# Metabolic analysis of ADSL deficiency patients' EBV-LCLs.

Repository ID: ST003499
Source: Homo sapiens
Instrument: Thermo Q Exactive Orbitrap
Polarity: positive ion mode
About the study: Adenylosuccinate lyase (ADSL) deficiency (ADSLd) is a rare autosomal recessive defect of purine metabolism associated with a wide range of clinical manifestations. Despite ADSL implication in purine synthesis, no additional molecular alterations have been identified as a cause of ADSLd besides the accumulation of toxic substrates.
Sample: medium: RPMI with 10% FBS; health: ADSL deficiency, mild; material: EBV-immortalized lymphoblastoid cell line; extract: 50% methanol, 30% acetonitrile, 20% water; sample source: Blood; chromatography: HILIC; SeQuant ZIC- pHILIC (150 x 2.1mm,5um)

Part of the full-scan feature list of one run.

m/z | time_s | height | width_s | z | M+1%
342.202 | 422 | 1.9e5 | 10 | - | -
250.988 | 422 | 1.6e5 | 16 | - | -
198.862 | 422 | 1.4e5 | 14 | - | -
349.994 | 422 | 1.3e5 | 16 | - | -
203.103 | 422 | 1.1e5 | 23 | - | -
444.068 | 422 | 1.0e5 | 10 | - | -
196.865 | 422 | 9.5e4 | 18 | - | -
191.081 | 422 | 9.4e4 | 29 | - | -
442.071 | 422 | 9.2e4 | 10 | - | -
218.102 | 422 | 7.9e4 | 37 | - | -
174.076 | 422 | 7.9e4 | 15 | - | -
246.134 | 422 | 7.8e4 | 33 | - | -
261.121 | 423 | 5.3e5 | 15 | 1 | 12
268.154 | 423 | 8.6e4 | 33 | - | -
237.170 | 425 | 8.8e4 | 37 | - | -
172.170 | 425 | 8.0e4 | 28 | - | -
262.144 | 426 | 8.7e4 | 23 | - | -
257.149 | 427 | 2.6e5 | 47 | - | -
139.050 | 427 | 1.2e5 | 8 | - | -
109.076 | 427 | 1.2e5 | 29 | - | -
142.117 | 427 | 8.1e4 | 13 | - | -
81.045 | 428 | 8.5e5 | 100 | - | -
104.107 | 428 | 8.3e5 | 44 | - | -
240.171 | 428 | 1.3e5 | 22 | - | -
143.076 | 428 | 1.2e5 | 23 | - | -
144.079 | 428 | 1.1e5 | 20 | - | -
122.075 | 428 | 1.1e5 | 15 | - | -
143.077 | 428 | 9.5e4 | 11 | - | -
183.102 | 428 | 9.4e4 | 39 | - | -
172.110 | 428 | 9.1e4 | 27 | - | -
196.097 | 428 | 8.9e4 | 22 | - | -
171.105 | 428 | 8.6e4 | 11 | - | -
239.089 | 430 | 1.1e5 | 15 | - | -
337.177 | 430 | 1.0e5 | 13 | - | -
101.068 | 430 | 8.7e4 | 28 | - | -
780.634 | 431 | 1.1e5 | 34 | - | -
203.053 | 431 | 1.0e5 | 20 | - | -
229.155 | 431 | 9.9e4 | 28 | - | -
439.382 | 431 | 9.9e4 | 35 | - | -
179.128 | 431 | 9.6e4 | 34 | - | -
283.175 | 431 | 7.9e4 | 30 | - | -
290.161 | 432 | 1.3e5 | 38 | - | -
184.097 | 432 | 1.1e5 | 25 | - | -
512.415 | 432 | 1.0e5 | 29 | - | -
237.123 | 432 | 9.5e4 | 28 | - | -
200.201 | 432 | 8.6e4 | 38 | - | -
432.068 | 432 | 8.4e4 | 14 | - | -
244.079 | 432 | 8.0e4 | 13 | - | -
155.118 | 432 | 8.0e4 | 18 | - | -
98.984 | 433 | 2.7e5 | 28 | - | -
122.076 | 433 | 2.4e5 | 9 | - | -
125.084 | 433 | 1.4e5 | 13 | - | -
126.074 | 435 | 2.3e5 | 158 | - | -
248.027 | 435 | 2.0e5 | 18 | - | -
272.150 | 435 | 1.9e5 | 168 | - | -
139.050 | 435 | 1.7e5 | 6 | - | -
142.086 | 435 | 1.6e5 | 40 | - | -
118.123 | 435 | 1.6e5 | 19 | - | -
128.107 | 435 | 1.2e5 | 34 | - | -
169.097 | 435 | 1.1e5 | 22 | - | -
235.154 | 435 | 1.1e5 | 35 | - | -
191.128 | 435 | 1.0e5 | 34 | - | -
229.118 | 435 | 1.0e5 | 22 | - | -
172.152 | 435 | 8.1e4 | 24 | - | -
174.112 | 436 | 1.2e5 | 39 | - | -
225.123 | 436 | 1.0e5 | 29 | - | -
296.150 | 436 | 1.0e5 | 9 | - | -
275.103 | 436 | 9.4e4 | 23 | - | -
236.113 | 436 | 8.3e4 | 20 | - | -
228.123 | 437 | 1.5e5 | 44 | - | -
190.127 | 437 | 1.2e5 | 37 | - | -
254.139 | 437 | 1.1e5 | 16 | - | -
90.055 | 437 | 1.0e5 | 23 | - | -
214.117 | 437 | 9.1e4 | 14 | - | -
128.071 | 439 | 7.5e5 | 27 | - | -
328.011 | 439 | 4.3e5 | 174 | - | -
126.055 | 439 | 4.1e5 | 39 | - | -
99.055 | 439 | 3.3e5 | 167 | - | -
98.984 | 439 | 3.2e5 | 24 | - | -
123.044 | 439 | 2.9e5 | 18 | - | -
226.045 | 439 | 2.4e5 | 19 | - | -
223.108 | 439 | 1.8e5 | 16 | - | -
147.044 | 439 | 1.6e5 | 16 | - | -
212.085 | 439 | 1.3e5 | 15 | - | -
102.068 | 439 | 1.3e5 | 32 | - | -
126.091 | 439 | 1.1e5 | 9 | - | -
118.065 | 439 | 1.1e5 | 10 | - | -
169.133 | 439 | 9.5e4 | 33 | - | -
130.123 | 439 | 9.5e4 | 13 | - | -
91.054 | 439 | 9.0e4 | 8 | - | -
100.039 | 439 | 8.6e4 | 20 | - | -
537.166 | 439 | 8.5e4 | 10 | - | -
167.094 | 439 | 8.4e4 | 11 | - | -
162.093 | 440 | 5.6e5 | 9 | - | -
139.018 | 440 | 3.7e5 | 33 | - | -
162.131 | 440 | 3.5e5 | 11 | - | -
315.158 | 440 | 2.8e5 | 22 | - | -
144.066 | 440 | 1.2e5 | 14 | - | -
198.185 | 440 | 1.2e5 | 39 | - | -
111.044 | 440 | 1.0e5 | 19 | - | -
